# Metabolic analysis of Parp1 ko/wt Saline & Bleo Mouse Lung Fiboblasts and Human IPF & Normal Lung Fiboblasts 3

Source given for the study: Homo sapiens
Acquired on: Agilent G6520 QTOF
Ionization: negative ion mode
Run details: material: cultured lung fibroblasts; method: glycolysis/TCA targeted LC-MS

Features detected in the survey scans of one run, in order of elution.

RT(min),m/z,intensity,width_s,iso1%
5.97,197.020,8.5e2,19,-
5.97,357.930,8.2e2,41,-
5.99,490.161,1.5e3,37,-
5.99,415.219,9.7e2,9,-
5.99,545.197,8.5e2,30,-
6.01,461.186,1.9e3,35,-
6.01,364.186,1.2e3,28,-
6.01,173.116,1.1e3,42,-
6.01,797.275,1.1e3,40,-
6.02,328.107,3.4e3,26,-
6.02,366.204,1.4e3,28,-
6.02,176.989,1.0e3,67,-
6.04,187.126,1.4e3,10,-
6.04,319.087,9.8e2,15,-
6.04,541.142,8.2e2,12,-
6.04,203.211,7.8e2,37,-
6.06,247.038,1.7e3,12,-
6.06,309.151,1.1e3,22,-
6.06,121.033,1.1e3,36,-
6.07,470.107,1.2e3,15,-
6.07,658.231,1.1e3,74,-
6.07,331.258,7.8e2,18,-
6.09,143.107,3.7e3,67,-
6.09,243.192,1.1e3,25,-
6.09,565.180,8.2e2,10,-
6.09,151.049,8.0e2,17,-
6.12,305.021,1.2e3,33,-
6.12,299.001,9.7e2,18,-
6.12,188.991,9.0e2,6,-
6.14,149.046,2.0e3,49,-
6.14,132.046,1.6e3,20,-
6.14,244.083,1.3e3,40,-
6.14,311.166,1.3e3,51,-
6.14,117.017,8.1e2,27,-
6.14,565.174,8.1e2,52,-
6.16,490.156,1.7e3,12,-
6.16,352.084,9.7e2,9,-
6.17,469.104,3.9e3,21,-
6.17,256.096,1.3e3,36,-
6.19,636.186,1.7e3,87,-
6.19,302.103,1.4e3,12,-
6.21,832.266,2.3e3,54,-
6.21,295.074,1.4e3,8,-
6.21,159.100,8.4e2,14,-
6.21,796.020,7.9e2,97,-
6.22,796.263,2.1e3,24,-
6.22,172.991,1.3e3,15,-
6.22,1008.014,9.4e2,19,-
6.24,634.190,3.9e3,109,30
6.24,357.931,8.8e2,24,-
6.26,807.988,2.3e3,12,-
6.26,577.160,1.9e3,65,-
6.26,540.182,1.8e3,31,-
6.26,856.978,1.4e3,31,-
6.26,935.968,1.3e3,4,-
6.26,253.141,1.3e3,24,-
6.26,715.970,1.2e3,10,-
6.26,693.970,1.1e3,51,-
6.26,897.018,1.1e3,53,-
6.26,197.021,9.7e2,15,-
6.26,833.267,8.2e2,38,-
6.27,261.059,2.1e3,18,-
6.27,134.894,1.5e3,87,-
6.27,268.105,1.5e3,6,-
6.27,785.976,1.3e3,4,-
6.27,329.242,1.2e3,6,-
6.27,153.013,1.0e3,7,-
6.27,798.242,1.0e3,25,-
6.27,357.220,9.9e2,29,-
6.27,499.292,9.2e2,15,-
6.27,198.087,9.1e2,14,-
6.27,999.014,8.3e2,64,-
6.29,601.151,1.2e3,43,-
6.29,269.246,1.1e3,14,-
6.31,256.094,1.0e3,10,-
6.31,197.025,8.9e2,7,-
6.32,378.088,2.7e3,73,-
6.32,422.173,1.6e3,8,-
6.32,320.058,1.6e3,65,-
6.32,647.317,9.4e2,63,-
6.32,430.152,8.9e2,5,-
6.32,994.026,7.9e2,59,-
6.32,624.199,7.8e2,54,-
6.36,217.020,3.4e3,23,-
6.36,176.043,1.3e3,48,-
6.37,550.177,1.3e3,38,-
6.37,295.071,1.1e3,6,-
6.37,298.999,8.4e2,20,-
6.37,678.257,7.8e2,7,-
6.39,688.249,2.4e3,92,-
6.39,343.222,1.2e3,5,-
6.39,797.262,1.1e3,30,-
6.39,378.234,9.6e2,46,-
6.39,723.512,7.9e2,71,-
6.41,128.035,1.7e3,111,-
6.41,153.010,1.3e3,14,-
6.41,176.991,1.1e3,20,-
6.41,254.220,8.3e2,16,-
6.41,223.019,8.0e2,9,-
6.42,375.217,1.1e3,29,-
6.42,361.233,8.4e2,4,-
6.42,235.176,8.2e2,30,-
6.44,645.302,1.9e3,67,30
6.44,304.238,8.8e2,16,-
6.44,385.177,8.2e2,18,-
6.46,221.067,1.7e3,35,-
6.46,116.971,1.4e3,10,-
6.46,187.123,1.2e3,5,-
6.46,602.244,1.2e3,33,-
6.46,1008.000,1.1e3,27,-
6.47,377.231,2.7e3,82,-
6.47,644.289,1.3e3,44,-
6.47,343.225,1.1e3,55,-
6.47,172.994,9.7e2,10,-
6.47,483.270,8.6e2,32,-
6.49,513.271,1.9e3,71,-
6.49,690.247,1.7e3,96,-
6.49,380.084,1.0e3,66,-
6.49,707.307,8.9e2,41,67
6.51,347.147,8.8e2,26,-
6.51,361.237,8.6e2,17,-
6.51,395.238,8.1e2,28,-
6.52,268.103,1.7e3,34,-
6.54,430.156,1.6e3,30,29
6.54,295.073,1.5e3,25,-
6.54,227.118,1.2e3,14,-
6.54,457.136,1.1e3,41,-
6.54,311.168,8.3e2,20,-
6.54,601.154,7.9e2,10,-
6.56,280.230,1.1e3,27,-
6.56,586.298,1.0e3,36,-
6.57,380.251,2.3e3,71,-
6.57,689.257,9.6e2,68,-
6.59,213.114,2.0e3,32,-
6.59,269.245,9.0e2,45,-
6.61,451.089,1.5e3,62,-
6.61,585.322,8.7e2,13,-
6.62,335.216,8.8e2,6,-
6.62,663.315,8.1e2,26,-
6.62,197.022,7.9e2,24,-
6.64,88.040,3.4e3,43,-
6.64,251.158,2.3e3,30,-
6.64,540.170,1.2e3,11,-
6.64,176.987,1.0e3,16,-
6.64,208.074,9.5e2,12,-
6.64,253.143,8.5e2,30,-
6.64,284.087,8.5e2,15,-
6.64,223.135,7.8e2,11,-
6.66,346.146,3.2e3,32,-
6.66,249.033,1.3e3,22,-
6.66,227.116,1.3e3,27,-
6.66,249.146,1.2e3,32,-
6.66,715.970,9.9e2,36,-
6.66,177.040,8.7e2,34,-
6.66,585.311,8.2e2,15,-
6.67,539.157,3.9e3,7,-
6.67,280.186,2.0e3,24,-
6.67,187.111,8.9e2,9,-
6.69,261.056,1.4e3,12,-
6.69,417.221,1.0e3,59,-
6.69,185.118,8.6e2,21,-
6.71,592.220,9.5e2,28,-
6.74,796.244,2.9e3,66,33
6.74,550.173,9.4e2,15,-
6.76,145.085,1.0e3,18,-
6.77,247.040,2.2e3,80,-
6.77,746.508,8.8e2,45,-
6.82,1008.001,1.2e3,12,-
6.82,187.105,9.3e2,8,-
6.82,766.531,8.1e2,48,-
6.84,242.218,1.1e3,33,-
6.86,193.053,1.5e3,61,-
6.86,335.218,8.7e2,10,-
6.87,151.043,1.2e3,9,-
6.87,331.193,1.2e3,7,-
6.87,393.223,9.8e2,17,-
6.87,199.168,9.1e2,78,-
6.89,595.287,2.3e3,64,-
6.89,189.127,2.0e3,68,-
6.89,175.094,1.2e3,12,-
6.89,173.000,1.2e3,12,-
6.89,383.116,8.3e2,9,-
6.91,540.145,1.3e3,12,-
6.91,133.013,1.2e3,14,-
6.91,295.075,1.2e3,18,-
6.91,249.031,1.0e3,13,-
6.91,129.089,9.7e2,7,-
6.91,305.022,9.1e2,12,-
6.91,477.147,8.6e2,13,-
6.94,608.318,3.4e3,29,39
6.94,806.263,1.7e3,11,-
6.94,305.017,1.1e3,7,-
6.96,649.237,1.0e3,32,-
6.96,296.136,8.3e2,34,-
6.97,768.528,1.1e3,39,-
6.97,187.107,1.0e3,30,-
6.97,572.470,9.0e2,9,-
6.97,788.310,8.2e2,25,55
6.97,497.130,8.2e2,45,-
6.97,309.023,8.1e2,5,-
